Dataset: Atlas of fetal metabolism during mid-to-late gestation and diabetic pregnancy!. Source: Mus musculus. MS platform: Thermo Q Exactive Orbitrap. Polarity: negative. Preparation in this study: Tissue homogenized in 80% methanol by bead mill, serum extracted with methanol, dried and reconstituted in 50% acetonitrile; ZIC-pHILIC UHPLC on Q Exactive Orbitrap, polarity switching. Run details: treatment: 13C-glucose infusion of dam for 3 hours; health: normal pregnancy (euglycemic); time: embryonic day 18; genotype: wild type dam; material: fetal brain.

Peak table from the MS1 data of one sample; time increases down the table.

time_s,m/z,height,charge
686,161.892,2.4e4,-
686,316.846,2.1e4,-
686,315.847,1.7e4,-
686,411.088,1.6e4,-
686,312.847,1.3e4,-
686,241.869,1.3e4,-
686,314.846,1.1e4,-
686,317.846,1.1e4,-
689,302.050,6.6e4,-
689,158.891,2.0e4,-
689,184.936,1.5e4,-
689,167.943,1.4e4,-
689,83.992,8.3e3,-
693,168.989,8.2e4,-
693,382.951,2.8e4,-
693,404.129,2.7e4,-
693,289.008,2.0e4,-
693,182.979,1.7e4,-
693,201.985,1.0e4,-
696,173.007,1.4e5,-
696,601.007,3.8e4,-
696,582.034,3.2e4,1
696,237.006,3.1e4,-
696,585.044,2.4e4,-
696,184.951,1.8e4,-
696,622.989,1.5e4,-
696,187.119,1.3e4,-
703,159.112,8.1e4,-
703,279.071,2.1e4,-
703,199.105,1.8e4,-
703,217.103,1.3e4,-
703,301.053,1.0e4,-
707,543.948,1.3e5,1
707,271.472,5.6e4,2
707,565.930,2.3e4,-
707,559.927,1.4e4,-
707,243.095,1.2e4,-
707,200.940,1.1e4,-
710,182.988,4.3e4,-
710,138.940,2.9e4,-
710,273.890,1.8e4,-
710,116.940,1.4e4,-
710,96.983,1.1e4,-
710,171.028,9.3e3,-
714,240.888,1.2e4,-
714,195.912,1.1e4,-
714,206.936,1.0e4,-
717,206.045,7.8e4,-
717,312.010,2.6e4,-
717,485.196,1.7e4,-
717,134.971,1.5e4,-
717,290.016,1.2e4,-
717,236.920,1.1e4,-
717,194.912,9.8e3,-
717,316.043,9.7e3,-
717,377.140,9.3e3,-
717,214.938,8.3e3,-
720,323.144,1.1e5,1
720,118.925,7.2e4,-
720,180.956,5.5e4,1
720,224.914,5.0e4,-
720,222.914,4.7e4,-
720,345.126,2.2e4,-
720,196.893,2.1e4,-
720,264.907,1.9e4,-
720,162.959,1.7e4,-
720,307.994,1.6e4,-
720,258.890,1.5e4,-
720,116.931,1.4e4,-
720,182.998,1.3e4,-
720,194.895,1.3e4,-
720,377.981,1.3e4,-
720,242.912,9.9e3,-
720,328.877,9.5e3,-
720,305.993,9.1e3,-
720,165.942,9.0e3,-
720,291.892,8.6e3,-
720,354.877,8.2e3,-
724,272.882,1.6e5,-
724,122.966,1.5e5,-
724,114.932,1.1e5,-
724,188.938,9.8e4,-
724,156.941,9.2e4,-
724,192.910,8.9e4,-
724,158.942,7.3e4,-
724,196.902,6.0e4,-
724,228.930,5.5e4,-
724,176.940,4.0e4,-
724,136.948,3.5e4,-
724,246.929,3.5e4,-
724,290.893,3.0e4,-
724,290.028,2.8e4,-
724,196.927,2.2e4,-
724,156.919,2.0e4,-
724,187.904,1.9e4,-
724,134.893,1.8e4,-
724,294.902,1.6e4,-
724,158.974,1.6e4,-
724,350.859,1.6e4,-
724,132.983,1.4e4,-
724,282.905,1.3e4,-
724,148.960,1.3e4,-
724,312.901,1.2e4,-
724,141.919,1.2e4,-
724,189.957,1.1e4,-
724,280.872,1.1e4,-
724,154.958,9.6e3,-
724,280.904,9.3e3,-
724,347.986,8.4e3,-
724,367.108,8.2e3,-
724,266.009,8.0e3,-
728,143.914,1.9e5,-
728,140.964,8.0e4,-
728,140.976,5.8e4,-
728,204.912,4.2e4,-
728,273.882,3.4e4,-
728,328.923,2.9e4,-
728,192.918,2.8e4,-
728,152.925,2.5e4,-
728,138.909,2.5e4,-
728,268.070,2.5e4,-
728,254.918,2.4e4,-
728,272.017,2.2e4,-
728,144.914,2.1e4,-
728,116.913,2.1e4,-
728,244.904,1.9e4,-
728,116.931,1.7e4,-
728,298.912,1.5e4,-
728,142.961,1.3e4,-
728,274.879,1.2e4,-
728,194.875,1.2e4,-
728,134.984,1.2e4,-
728,262.906,1.1e4,-
728,236.886,9.3e3,-
728,166.060,8.7e3,-
728,166.029,7.8e3,-
731,94.991,8.9e4,-
731,184.966,8.6e4,-
731,250.035,7.2e4,-
731,250.946,4.2e4,-
731,206.948,3.7e4,-
731,99.924,3.3e4,-
731,314.885,1.4e4,-
731,171.958,1.4e4,-
735,173.956,2.7e4,-
735,232.923,2.3e4,-
735,174.953,1.9e4,-
735,220.935,1.8e4,-
735,215.046,1.5e4,-
735,258.920,1.4e4,-
735,276.931,1.3e4,-
738,285.037,4.8e4,-
738,287.038,4.4e4,-
738,243.080,4.1e4,-
738,154.946,3.9e4,-
738,309.051,2.6e4,-
738,293.175,1.8e4,-
738,170.081,1.7e4,-
738,233.102,1.5e4,-
738,176.894,1.4e4,-
738,343.062,1.4e4,-
738,164.034,1.1e4,-
742,185.089,2.0e5,-
742,319.062,1.8e5,-
742,265.056,1.5e5,-
742,170.995,1.5e5,-
742,115.919,1.3e5,-
742,313.184,1.3e5,-
742,203.087,1.0e5,-
742,245.022,1.0e5,-
742,229.079,8.2e4,-
742,219.065,7.5e4,-
742,331.182,5.6e4,-
742,251.061,4.9e4,-
742,291.054,4.9e4,-
742,223.086,3.2e4,-
742,139.005,2.4e4,-
742,381.201,2.1e4,-
742,316.888,2.0e4,-
742,205.085,1.7e4,-
742,226.107,1.2e4,-
742,301.064,1.2e4,-
742,269.022,1.2e4,-
742,187.060,1.1e4,-
744,440.019,1.4e5,-
744,110.022,1.2e5,-
744,304.066,7.0e4,-
744,462.002,6.9e4,-
744,510.113,5.2e4,-
744,553.130,5.2e4,-
744,526.093,4.2e4,-
744,461.987,3.4e4,-
744,510.130,3.2e4,-
744,575.111,2.6e4,-
744,361.148,2.2e4,-
744,146.094,2.0e4,-
744,512.105,1.7e4,-
744,188.091,1.7e4,-
744,138.986,1.6e4,-
744,99.007,1.4e4,-
